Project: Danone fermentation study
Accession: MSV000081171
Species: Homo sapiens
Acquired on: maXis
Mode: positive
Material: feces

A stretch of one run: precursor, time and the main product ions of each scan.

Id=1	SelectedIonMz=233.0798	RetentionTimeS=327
                 MZ  Relative intensity
---------------------------------------
            121.026                   4
            134.989                   5
            149.057                   5
            151.151                   5
            181.028                   5
            204.069                   4
            215.027                   6
            218.080                  10
            233.079                 100
//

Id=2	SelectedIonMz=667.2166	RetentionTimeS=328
                 MZ  Relative intensity
---------------------------------------
            337.105                 100
            337.202                   2
            338.070                   2
            338.109                  24
            339.252                   6
            353.099                  13
            373.229                   6
            391.253                   2
            665.433                   3
//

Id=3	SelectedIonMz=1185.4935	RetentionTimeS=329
                 MZ  Relative intensity
---------------------------------------
            100.048                   4
            167.090                   8
            191.094                   5
            226.956                   5
            233.079                   4
            249.167                   4
            337.107                   7
            391.257                   6
            500.904                   4
            563.297                   6
            886.390                   9
            945.391                   7
            946.414                   5
            989.400                   4
           1005.413                   9
           1006.423                   6
           1065.433                   6
           1066.437                   6
           1083.005                   4
           1125.480                  10
           1126.487                   9
           1185.494                 100
//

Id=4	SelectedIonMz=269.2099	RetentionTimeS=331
                 MZ  Relative intensity
---------------------------------------
            100.947                   9
            121.101                   5
            125.091                   8
            139.042                   7
            139.073                   8
            181.161                   6
            187.094                   6
            215.026                   5
            217.041                  10
            219.166                   8
            220.089                  10
            229.222                   6
            234.076                   7
            249.090                   6
            251.194                   6
            265.808                   6
            269.209                 100
//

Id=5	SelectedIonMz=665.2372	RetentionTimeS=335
                 MZ  Relative intensity
---------------------------------------
            159.101                   2
            166.091                   2
            337.035                   2
            337.105                  44
            338.106                  10
            351.120                 100
            352.126                  23
            353.125                   6
            524.324                   2
            662.403                   2
            663.343                   3
//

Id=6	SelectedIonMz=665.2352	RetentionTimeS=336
                 MZ  Relative intensity
---------------------------------------
            335.124                   2
            337.104                  67
            338.108                  15
            351.071                   3
            351.120                 100
            352.125                  18
            663.453                   2
//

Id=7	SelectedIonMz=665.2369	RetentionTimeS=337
                 MZ  Relative intensity
---------------------------------------
            102.066                   3
            177.116                   3
            236.096                   2
            299.250                   2
            337.104                  99
            337.237                   2
            338.108                  15
            351.050                   2
            351.120                 100
            352.122                  25
            353.126                   3
            479.127                   2
            614.389                   2
            661.391                   2
            661.638                   4
            661.893                   3
            663.430                   6
//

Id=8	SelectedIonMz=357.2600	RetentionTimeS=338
                 MZ  Relative intensity
---------------------------------------
            107.086                   2
            120.045                   1
            122.094                   2
            133.837                   3
            135.079                   2
            151.111                   2
            157.099                   2
            163.074                   2
            185.133                   2
            197.160                   1
            241.161                   1
            247.085                   1
            256.215                   2
            258.102                   3
            285.185                   2
            292.920                   2
            295.756                   2
            311.140                   2
            317.203                   2
            340.282                   2
            355.263                   2
            357.262                 100
//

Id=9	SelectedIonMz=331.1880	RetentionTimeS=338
                 MZ  Relative intensity
---------------------------------------
             81.070                   6
            105.034                  10
            137.097                   9
            139.077                   6
            149.059                 100
            150.066                  11
            150.101                   6
            163.075                  11
            164.081                   4
            165.110                   8
            167.086                   5
            213.113                   7
            240.266                   4
            243.975                   4
            253.163                   5
            265.086                   4
            289.155                   5
            303.184                   5
            308.908                   4
            329.173                  11
            329.203                   8
            331.191                  96
//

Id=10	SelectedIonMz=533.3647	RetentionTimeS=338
                 MZ  Relative intensity
---------------------------------------
            125.059                   3
            125.079                   3
            133.084                   3
            149.058                   4
            170.002                   3
            184.075                   3
            195.031                   2
            249.142                   3
            277.227                   5
            299.111                   3
            345.258                   3
            351.140                   3
            389.882                   3
            443.288                   3
            449.190                   3
            451.176                   3
            476.346                   3
            495.344                   5
            531.234                   4
            531.282                   3
            531.365                  30
            533.370                 100
//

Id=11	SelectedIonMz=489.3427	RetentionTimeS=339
                 MZ  Relative intensity
---------------------------------------
            109.100                   5
            117.992                   5
            135.083                   5
            135.119                   7
            146.097                   7
            165.087                   5
            169.103                   5
            191.144                   6
            192.087                   6
            224.185                   6
            229.190                   6
            229.941                   5
            253.196                   5
            274.021                   7
            294.238                   5
            297.187                   8
            309.192                   5
            317.225                   7
            465.066                   5
            487.303                  10
            487.343                  12
            489.341                 100
//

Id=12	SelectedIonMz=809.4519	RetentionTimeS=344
                 MZ  Relative intensity
---------------------------------------
            117.052                   3
            171.118                   2
            255.144                   2
            337.045                   3
            337.106                 100
            337.237                   4
            337.783                   3
            338.108                  21
            413.075                   2
            424.975                   2
            495.244                   3
            495.347                  14
            496.371                   7
            497.350                   4
            503.185                   3
            577.977                   3
            680.981                   3
            691.298                   3
            733.410                   3
            797.386                   3
            807.430                   5
            809.446                   4
//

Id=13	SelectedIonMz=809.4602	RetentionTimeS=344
                 MZ  Relative intensity
---------------------------------------
            337.105                 100
            338.107                  17
            495.345                  11
            496.346                   6
            809.458                   4
//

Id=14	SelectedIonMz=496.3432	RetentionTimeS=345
                 MZ  Relative intensity
---------------------------------------
             85.104                   1
             86.098                   3
             90.910                   1
            104.106                  14
            105.035                   1
            124.999                   3
            145.101                   2
            164.930                   1
            183.061                   1
            184.073                  40
            185.077                   5
            239.133                   2
            258.110                   2
            313.267                   2
            349.198                   2
            440.364                   1
            478.331                   2
            493.311                   4
            493.361                   2
            494.510                   2
            494.560                   3
            496.343                 100
//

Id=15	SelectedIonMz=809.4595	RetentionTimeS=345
                 MZ  Relative intensity
---------------------------------------
            135.116                   3
            227.132                   3
            228.867                   4
            259.096                   3
            301.213                   3
            336.113                   3
            337.048                   4
            337.103                 100
            337.265                   4
            338.109                  18
            339.111                   4
            413.836                   3
            426.197                   5
            463.299                   4
            489.293                   4
            495.160                   4
            495.351                  18
            496.355                   6
            534.283                   3
            593.102                   4
            805.421                   3
            807.315                   4
//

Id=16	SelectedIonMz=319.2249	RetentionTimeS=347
                 MZ  Relative intensity
---------------------------------------
            116.006                   4
            133.973                   6
            143.095                   4
            149.043                   5
            150.066                   8
            151.065                   8
            187.147                   5
            191.018                   3
            206.029                   6
            215.022                   5
            228.982                   4
            241.064                   4
            246.001                   4
            261.109                   3
            265.167                   5
            273.198                   4
            276.202                   7
            301.217                  17
            302.218                  15
            315.186                   5
            317.210                  19
            319.226                 100
//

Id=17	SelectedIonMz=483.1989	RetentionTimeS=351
                 MZ  Relative intensity
---------------------------------------
            124.037                   3
            134.092                   5
            164.931                   4
            212.069                   3
            228.167                   4
            231.066                   4
            233.077                   6
            237.055                   5
            313.273                  23
            329.116                   5
            339.276                   7
            365.133                  11
            367.147                   4
            385.348                   4
            393.311                   4
            435.339                   4
            473.263                   4
            480.297                  10
            480.406                   6
            481.239                   6
            481.323                   9
            483.199                 100
//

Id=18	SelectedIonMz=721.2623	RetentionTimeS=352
                 MZ  Relative intensity
---------------------------------------
             87.046                   3
            124.043                   3
            163.074                  14
            164.081                   5
            183.140                   3
            215.183                   2
            226.973                   3
            272.231                   3
            276.152                   3
            365.136                 100
            366.142                  26
            367.142                   6
            376.250                   3
            379.114                  54
            380.119                  12
            381.127                   4
            457.354                   3
            531.996                   3
            627.718                   3
            696.146                   3
            717.959                   4
            719.443                   3
//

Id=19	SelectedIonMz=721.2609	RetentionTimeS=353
                 MZ  Relative intensity
---------------------------------------
             80.054                   7
            161.108                   6
            163.075                  15
            219.100                   5
            227.125                   7
            233.189                   6
            243.079                   5
            249.112                   5
            267.057                   7
            365.136                 100
            366.141                  32
            367.150                   8
            369.125                   6
            379.110                  41
            379.268                   7
            380.119                  16
            381.128                   6
            407.206                   7
            506.189                   6
            621.202                   6
            719.366                   8
            719.410                  10
//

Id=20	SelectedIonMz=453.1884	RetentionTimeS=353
                 MZ  Relative intensity
---------------------------------------
            123.094                   3
            133.083                   4
            153.091                   4
            155.065                   4
            163.133                   5
            178.118                   3
            205.106                   2
            217.106                   4
            271.212                   3
            296.079                   2
            333.265                   2
            340.276                   2
            341.207                   3
            369.198                   3
            382.276                   2
            399.167                   2
            409.339                   4
            426.410                   3
            431.195                   4
            435.290                   4
            451.037                   2
            453.184                 100
//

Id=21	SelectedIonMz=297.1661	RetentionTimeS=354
                 MZ  Relative intensity
---------------------------------------
            109.098                   6
            111.116                   5
            122.096                   6
            122.111                   7
            125.027                   5
            133.103                   7
            144.086                   5
            149.126                   7
            165.143                   5
            210.928                   5
            215.014                   5
            217.065                   4
            243.071                   7
            245.084                   5
            250.214                   5
            257.129                   6
            277.227                   7
            281.137                   4
            285.067                   5
            288.146                   5
            295.218                   6
            297.167                 100
//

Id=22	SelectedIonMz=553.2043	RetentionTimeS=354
                 MZ  Relative intensity
---------------------------------------
             85.094                   2
            105.033                   8
            133.088                   2
            149.060                  74
            150.060                   6
            193.085                  17
            194.084                   4
            201.165                   2
            242.283                   9
            280.869                   2
            289.243                   2
            333.102                   2
            345.292                   2
            369.299                   2
            385.141                   2
            451.238                   2
            496.337                   2
            550.352                   2
            550.380                   2
            551.315                   3
            551.389                   3
            553.208                 100
//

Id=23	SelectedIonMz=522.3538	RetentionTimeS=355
                 MZ  Relative intensity
---------------------------------------
            104.110                  46
            125.000                  16
            127.105                   9
            153.056                   8
            171.118                  12
            176.965                  12
            178.015                   9
            184.074                 100
            185.075                  12
            198.996                   9
            229.086                  10
            263.906                   9
            273.158                   9
            295.075                   9
            328.196                   8
            340.285                   8
            376.116                  13
            479.076                  13
            504.336                   9
            520.039                  12
            520.335                   9
            522.360                  82
//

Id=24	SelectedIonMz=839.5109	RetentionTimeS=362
                 MZ  Relative intensity
---------------------------------------
            133.085                   4
            365.135                 100
            366.140                  16
            367.146                   4
            485.257                   2
            497.367                   2
            669.409                   2
            835.529                   3
            837.509                  39
            838.005                  34
            839.500                   2
//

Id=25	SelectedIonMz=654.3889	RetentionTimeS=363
                 MZ  Relative intensity
---------------------------------------
             87.045                   4
             89.061                   7
            133.084                  12
            166.090                   6
            177.113                  10
            188.102                   5
            199.125                   3
            247.207                   4
            283.180                   3
            311.204                   4
            311.704                   3
            337.102                  10
            338.110                   4
            365.138                   7
            407.206                   3
            451.234                   7
            646.719                   5
            647.060                   3
            651.421                   6
            652.401                  24
            652.735                  28
            654.385                 100
//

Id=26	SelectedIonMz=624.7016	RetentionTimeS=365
                 MZ  Relative intensity
---------------------------------------
             85.102                   3
             89.059                   9
            102.067                   3
            121.065                   3
            133.085                  11
            144.077                   2
            166.090                   6
            177.113                   6
            188.107                   3
            199.128                   3
            221.137                   3
            247.208                   4
            291.230                   3
            365.139                   5
            407.212                   2
            495.258                   2
            617.370                   4
            617.710                   3
            618.379                   4
            621.733                   3
            623.046                  15
            624.702                 100
//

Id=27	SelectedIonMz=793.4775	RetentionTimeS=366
                 MZ  Relative intensity
---------------------------------------
             89.060                   4
            127.149                   1
            133.085                   5
            144.077                   2
            177.112                   2
            199.126                   1
            221.137                   3
            247.204                   3
            265.165                   2
            291.231                   2
            321.244                   2
            363.179                   2
            407.206                   2
            451.229                   2
            495.345                   4
            496.346                   2
            683.385                   1
            750.417                   3
            750.919                   2
            790.999                  25
            791.500                  26
            793.477                 100
//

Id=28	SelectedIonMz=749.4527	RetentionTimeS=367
                 MZ  Relative intensity
---------------------------------------
             85.102                   1
             87.044                   1
             89.060                   3
            117.091                   1
            133.086                   5
            177.112                   4
            188.103                   1
            199.128                   1
            210.115                   1
            221.139                   2
            243.150                   1
            247.205                   2
            265.163                   1
            291.231                   2
            451.231                   1
            738.458                   3
            738.956                   2
            739.456                   2
            746.442                   1
            746.973                  33
            747.475                  27
            749.450                 100
//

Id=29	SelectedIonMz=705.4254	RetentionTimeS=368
                 MZ  Relative intensity
---------------------------------------
             85.101                   1
             89.060                   3
            131.069                   1
            133.085                   5
            155.101                   1
            165.092                   1
            177.112                   4
            199.125                   1
            221.139                   2
            243.152                   2
            247.206                   2
            265.165                   1
            291.232                   2
            365.136                   4
            366.138                   1
            407.207                   1
            662.364                   1
            694.436                   3
            694.934                   2
            702.947                  27
            703.449                  19
            705.425                 100
//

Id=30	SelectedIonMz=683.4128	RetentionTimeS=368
                 MZ  Relative intensity
---------------------------------------
             85.102                   1
             89.060                   6
            121.064                   2
            133.086                   6
            144.078                   1
            147.081                   1
            177.112                   4
            199.125                   1
            243.150                   1
            247.207                   2
            265.163                   1
            291.231                   2
            365.135                   2
            366.137                   1
            407.202                   1
            451.232                   1
            640.859                   1
            672.421                   2
            672.925                   2
            680.933                  20
            681.434                  15
            683.411                 100
//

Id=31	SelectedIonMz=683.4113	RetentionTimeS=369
                 MZ  Relative intensity
---------------------------------------
             87.044                   1
             89.060                   3
            133.086                   4
            155.102                   1
            165.093                   1
            175.097                   1
            177.112                   2
            199.127                   1
            221.139                   2
            243.153                   1
            247.207                   2
            291.231                   2
            365.135                   1
            366.138                   1
            407.204                   1
            451.234                   1
            672.422                   4
            672.924                   2
            673.426                   1
            680.935                  23
            681.434                  16
            683.411                 100
//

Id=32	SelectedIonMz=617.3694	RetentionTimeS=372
                 MZ  Relative intensity
---------------------------------------
             87.045                   2
             89.060                   4
            121.063                   1
            133.085                   4
            144.075                   1
            155.100                   1
            165.093                   1
            177.111                   4
            210.123                   2
            221.136                   2
            247.207                   2
            291.230                   2
            337.106                   1
            463.254                   1
            606.380                   5
            606.882                   3
            614.363                   1
            614.698                   1
            614.891                  16
            615.032                   2
            615.395                  10
            617.370                 100
//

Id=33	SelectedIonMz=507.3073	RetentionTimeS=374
                 MZ  Relative intensity
---------------------------------------
             89.058                   6
            121.063                   2
            127.147                   2
            133.087                   7
            147.080                   2
            155.101                   2
            165.092                   2
            166.092                   3
            177.112                   3
            199.122                   2
            254.146                   2
            287.154                   1
            291.232                   2
            335.262                   2
            433.747                   2
            451.226                   2
            496.314                   2
            496.806                   2
            504.824                   6
            505.301                   4
            505.335                   3
            507.305                 100
//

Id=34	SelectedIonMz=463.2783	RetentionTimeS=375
                 MZ  Relative intensity
---------------------------------------
             89.059                   3
            121.062                   3
            127.149                   2
            133.086                   4
            155.097                   3
            165.092                   4
            175.099                   2
            177.110                   3
            221.131                   2
            243.123                   2
            247.207                   4
            249.112                   2
            254.140                   2
            287.139                   2
            291.235                   2
            389.221                   3
            444.334                   2
            452.297                   2
            460.772                   3
            460.810                   2
            461.289                   4
            463.280                 100
//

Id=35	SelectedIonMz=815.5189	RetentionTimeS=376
                 MZ  Relative intensity
---------------------------------------
            133.085                   1
            134.088                   1
            230.113                   2
            247.204                   1
            287.146                   3
            365.129                   1
            464.248                   1
            479.251                   1
            535.303                   1
            588.599                   1
            617.879                   1
            627.246                   1
            729.409                   4
            730.434                   1
            767.135                   1
            811.558                   1
            812.503                   1
            812.563                   1
            812.987                   1
            813.513                   1
            813.746                   1
            815.513                 100
//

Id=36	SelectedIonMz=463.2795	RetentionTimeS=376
                 MZ  Relative intensity
---------------------------------------
             85.100                   6
            120.047                   3
            121.068                   3
            132.095                   3
            133.085                  10
            149.132                   4
            188.103                   3
            215.173                   3
            221.132                   3
            243.207                   3
            251.078                   3
            278.007                   3
            287.149                   3
            291.225                   3
            337.120                   3
            390.227                   4
            419.242                   4
            426.339                   3
            433.196                   4
            448.245                   3
            461.296                   3
            463.278                 100
//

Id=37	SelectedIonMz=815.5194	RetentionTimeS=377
                 MZ  Relative intensity
---------------------------------------
             85.105                   1
             89.063                   2
            129.054                   1
            133.085                   3
            204.921                   1
            213.111                   1
            261.215                   1
            305.260                   1
            337.107                   1
            367.175                   1
            385.179                   1
            463.250                   2
            729.392                   1
            772.435                   1
            778.482                   2
            778.952                   1
            786.439                   1
            811.499                   1
            811.550                   1
            812.552                   2
            812.635                   1
            815.511                 100
//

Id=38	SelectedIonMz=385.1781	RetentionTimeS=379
                 MZ  Relative intensity
---------------------------------------
             81.069                   1
             85.093                   1
            109.062                   2
            109.102                   2
            125.098                   2
            125.917                   2
            137.135                   1
            151.109                   1
            174.216                   1
            177.163                   2
            183.113                   1
            217.821                   1
            243.217                   1
            296.159                   3
            301.221                   2
            311.229                   1
            326.001                   2
            341.246                   2
            342.218                   1
            360.227                   3
            383.248                   2
            385.178                 100
//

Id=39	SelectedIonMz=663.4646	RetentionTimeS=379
                 MZ  Relative intensity
---------------------------------------
            133.088                   5
            174.107                   4
            177.110                   3
            184.074                  30
            199.097                   3
            261.218                   3
            300.182                   2
            305.258                   2
            323.341                   2
            331.174                   2
            337.096                   2
            451.218                   3
            452.238                   3
            531.324                   2
            615.036                   2
            657.924                   4
            660.392                   2
            660.866                   2
            661.404                  22
            661.451                  43
            661.902                  20
            663.467                 100
//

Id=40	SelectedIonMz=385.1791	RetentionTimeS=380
                 MZ  Relative intensity
---------------------------------------
            123.116                   2
            133.067                   2
            133.090                   5
            143.021                   2
            145.099                   2
            149.064                   2
            175.030                   2
            177.175                   4
            188.152                   2
            201.161                   3
            203.181                   4
            227.163                   2
            241.068                   2
            258.225                   2
            273.054                   2
            320.189                   2
            331.177                   2
            339.927                   3
            367.322                   3
            368.354                   2
            383.126                   2
            385.179                 100
//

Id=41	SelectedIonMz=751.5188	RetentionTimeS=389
                 MZ  Relative intensity
---------------------------------------
            747.569                   1
            751.518                 100
//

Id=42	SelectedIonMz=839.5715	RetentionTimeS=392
                 MZ  Relative intensity
---------------------------------------
             89.060                   1
            835.618                   3
            836.625                   2
            839.571                 100
//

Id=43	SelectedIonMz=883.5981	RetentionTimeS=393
                 MZ  Relative intensity
---------------------------------------
             89.059                   1
            133.087                   1
            177.110                   1
            879.648                   3
            880.537                   1
            880.641                   1
            881.590                   1
            883.598                 100
//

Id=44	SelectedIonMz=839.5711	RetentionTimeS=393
                 MZ  Relative intensity
---------------------------------------
             89.061                   1
            133.086                   1
            835.617                   2
            836.620                   2
            837.625                   1
            839.571                 100
//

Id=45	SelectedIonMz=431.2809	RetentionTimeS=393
                 MZ  Relative intensity
---------------------------------------
             89.059                   5
             99.115                   1
            113.135                   1
            117.092                   1
            133.084                   4
            144.075                   1
            171.113                   1
            177.113                   4
            211.142                   1
            212.163                   1
            219.124                   1
            221.136                   1
            232.132                   1
            324.034                   1
            329.184                   1
            395.075                   1
            420.291                   2
            427.653                   1
            428.770                   2
            429.220                   1
            429.321                  18
            431.281                 100
//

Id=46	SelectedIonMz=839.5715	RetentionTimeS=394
                 MZ  Relative intensity
---------------------------------------
             89.059                   1
            501.260                   1
            751.520                   1
            835.621                   2
            836.624                   2
            839.572                 100
//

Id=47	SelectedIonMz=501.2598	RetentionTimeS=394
                 MZ  Relative intensity
---------------------------------------
            133.083                   1
            158.983                   1
            215.043                   5
            222.966                   1
            281.184                   1
            343.135                   1
            345.141                   2
            371.118                   2
            389.133                   2
            399.193                   4
            401.206                   2
            427.184                   2
            428.187                   2
            443.330                   1
            445.199                  11
            446.202                   4
            497.810                   1
            498.328                   4
            498.815                   1
            499.296                   4
            499.362                   5
            501.258                 100
//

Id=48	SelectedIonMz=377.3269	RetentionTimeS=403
                 MZ  Relative intensity
---------------------------------------
             85.103                  19
             89.059                  50
             90.063                   6
             99.114                  10
            107.070                   4
            107.083                   3
            107.968                   3
            113.131                   6
            133.084                  38
            135.100                   3
            151.100                   5
            177.110                  20
            181.198                   4
            183.210                  12
            195.026                   3
            195.123                  93
            196.126                   6
            228.236                   3
            311.261                   3
            333.315                   4
            374.766                   3
            377.325                 100
//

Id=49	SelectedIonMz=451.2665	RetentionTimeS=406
                 MZ  Relative intensity
---------------------------------------
             85.103                   3
            101.059                   3
            146.094                   4
            155.183                   4
            186.912                   3
            188.102                   3
            201.161                   3
            229.151                   2
            254.909                   3
            301.301                   2
            301.722                   3
            311.168                   3
            325.193                   3
            329.219                   3
            351.702                   2
            354.739                   3
            364.982                   3
            416.252                   3
            440.799                   2
            442.285                   2
            449.251                  12
            451.267                 100
//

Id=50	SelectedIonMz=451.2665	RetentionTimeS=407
                 MZ  Relative intensity
---------------------------------------
            121.064                   2
            143.078                   2
            149.085                   2
            151.989                   2
            183.207                   2
            199.096                   2
            211.132                   2
            229.168                   2
            230.113                   2
            253.135                   2
            278.215                   2
            283.178                   2
            357.230                   2
            385.911                   2
            391.218                   2
            395.201                   5
            395.319                   2
            431.409                   2
            435.377                   2
            448.363                   2
            449.254                   3
            451.267                 100
//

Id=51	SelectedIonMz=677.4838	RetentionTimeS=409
                 MZ  Relative intensity
---------------------------------------
            135.117                   2
            148.006                   2
            190.165                   2
            211.138                   2
            255.002                   2
            281.999                   2
            337.068                   2
            337.108                   8
            338.109                   5
            355.278                   3
            365.079                   2
            365.135                  30
            366.140                   9
            385.158                   2
            398.202                   2
            527.359                   2
            587.295                   2
            649.350                   2
            675.078                   2
            675.406                   2
            675.471                   3
            677.480                 100
//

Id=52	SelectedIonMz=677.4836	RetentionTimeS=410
                 MZ  Relative intensity
---------------------------------------
            103.125                   1
            123.078                   2
            128.958                   1
            239.182                   1
            260.943                   2
            310.924                   1
            337.107                  11
            338.112                   3
            355.281                   2
            365.135                  23
            366.140                   5
            466.981                   2
            575.334                   1
            604.877                   2
            617.433                   2
            619.436                   2
            648.237                   3
            657.444                   2
            661.445                   2
            674.669                   1
            675.389                   2
            677.482                 100
//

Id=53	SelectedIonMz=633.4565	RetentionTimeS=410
                 MZ  Relative intensity
---------------------------------------
            147.046                   2
            240.893                   1
            246.151                   1
            264.890                   1
            287.086                   1
            301.138                   1
            311.253                   1
            324.734                   2
            337.102                   2
            343.881                   2
            409.126                   2
            423.227                   1
            426.090                   1
            594.080                   1
            617.395                   1
            630.233                   8
            630.359                   1
            631.188                   2
            631.238                   2
            631.381                   1
            631.445                   4
            633.456                 100
//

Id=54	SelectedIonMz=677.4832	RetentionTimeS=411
                 MZ  Relative intensity
---------------------------------------
            200.791                   2
            226.959                   3
            244.128                   2
            274.078                   2
            337.101                  12
            338.101                   3
            355.284                   2
            357.228                   2
            365.092                   2
            365.136                  31
            366.142                  10
            490.297                   2
            500.443                   2
            508.195                   2
            529.305                   2
            573.354                   2
            577.407                   2
            603.895                   2
            639.983                   2
            675.427                   2
            675.457                   2
            677.481                 100
//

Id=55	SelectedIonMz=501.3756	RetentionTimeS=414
                 MZ  Relative intensity
---------------------------------------
             85.100                   1
            135.123                   1
            146.099                   1
            166.092                   1
            226.950                   2
            287.206                   1
            294.216                   1
            318.190                   1
            442.321                   3
            498.271                   2
            498.311                   2
            498.359                   1
            499.374                  41
            499.461                   1
            501.378                 100
//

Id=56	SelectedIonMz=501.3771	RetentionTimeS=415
                 MZ  Relative intensity
---------------------------------------
             85.099                   1
             89.057                   1
             99.045                   1
            117.090                   1
            125.094                   1
            158.965                   2
            210.113                   2
            248.797                   1
            280.191                   2
            298.981                   2
            302.964                   1
            330.757                   1
            367.204                   1
            367.908                   1
            371.250                   1
            447.032                   2
            493.869                   2
            498.275                   2
            498.349                   4
            499.263                   2
            499.373                  38
            501.377                 100
//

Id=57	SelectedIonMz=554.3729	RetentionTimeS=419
                 MZ  Relative intensity
---------------------------------------
             95.084                   2
            118.049                   2
            155.065                   2
            175.122                   2
            186.096                   2
            244.153                   2
            257.105                   2
            292.166                   2
            375.325                   2
            421.313                   2
            431.291                   2
            434.279                   2
            489.288                   2
            505.306                   2
            508.233                   2
            513.380                   2
            514.973                   2
            528.014                   2
            545.633                   3
            551.651                   3
            552.287                   3
            554.371                 100
//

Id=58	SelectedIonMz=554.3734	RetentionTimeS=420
                 MZ  Relative intensity
---------------------------------------
            117.088                   3
            163.097                   3
            175.137                   2
            186.118                   2
            215.148                   3
            216.926                   2
            233.173                   2
            281.304                   2
            298.864                   2
            333.288                   2
            341.174                   2
            389.257                   2
            467.413                   2
            511.344                   2
            523.367                   2
            543.885                   2
            551.311                   2
            551.370                   3
            551.639                   3
            551.877                   2
            552.338                   2
            554.372                 100
//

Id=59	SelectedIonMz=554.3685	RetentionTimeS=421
                 MZ  Relative intensity
---------------------------------------
             99.081                   3
            113.135                   3
            140.049                   5
            157.101                   4
            186.125                   8
            193.143                   4
            215.142                   4
            216.926                   3
            223.880                   3
            232.928                   3
            233.169                   6
            250.166                   4
            265.164                   6
            273.180                   6
            287.129                   3
            389.130                   3
            408.211                   4
            496.358                   3
            534.286                   4
            551.377                   6
            552.260                   5
            554.369                 100
//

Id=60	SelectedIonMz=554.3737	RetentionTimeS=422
                 MZ  Relative intensity
---------------------------------------
             80.024                   2
            147.124                   2
            167.067                   3
            186.128                   7
            188.908                   3
            226.952                   4
            237.097                   2
            242.281                   3
            248.160                   3
            269.030                   2
            304.829                   2
            337.092                   4
            355.168                   3
            369.170                   3
            390.262                   3
            409.268                   3
            421.280                   3
            495.254                   3
            537.438                   4
            545.381                   2
            551.649                   3
            554.374                 100
//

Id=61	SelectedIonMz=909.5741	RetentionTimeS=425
                 MZ  Relative intensity
---------------------------------------
             87.046                   3
             99.115                   3
            153.097                   4
            296.224                   4
            311.231                   4
            337.109                   3
            425.167                   4
            495.266                   3
            526.813                   4
            574.891                   3
            642.754                   3
            704.930                   3
            710.432                   3
            852.448                   4
            864.527                   3
            864.579                  11
            898.894                   4
            906.022                   5
            907.024                   4
            907.493                   4
            907.561                   7
            909.575                 100
//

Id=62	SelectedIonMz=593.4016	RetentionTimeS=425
                 MZ  Relative intensity
---------------------------------------
            151.103                   5
            186.915                   3
            204.923                   4
            243.939                   4
            245.991                   3
            251.132                   4
            299.230                   4
            302.235                   4
            320.262                   3
            330.890                   4
            425.215                   3
            529.633                   4
            572.375                   3
            586.421                   4
            589.450                   8
            590.431                 100
            590.888                   4
            591.113                   5
            591.326                   4
            591.436                  44
            591.846                   4
            593.399                  92
//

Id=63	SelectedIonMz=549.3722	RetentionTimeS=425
                 MZ  Relative intensity
---------------------------------------
             77.091                   5
             81.030                   5
            150.129                   4
            209.116                   5
            213.778                   5
            214.872                   4
            245.152                   6
            286.208                   4
            319.222                   4
            323.210                   4
            337.105                  19
            385.272                   5
            421.241                   5
            452.251                   5
            495.316                   4
            506.907                   5
            546.349                  13
            546.406                  87
            547.351                  17
            547.400                  17
            547.842                   5
            549.375                 100
//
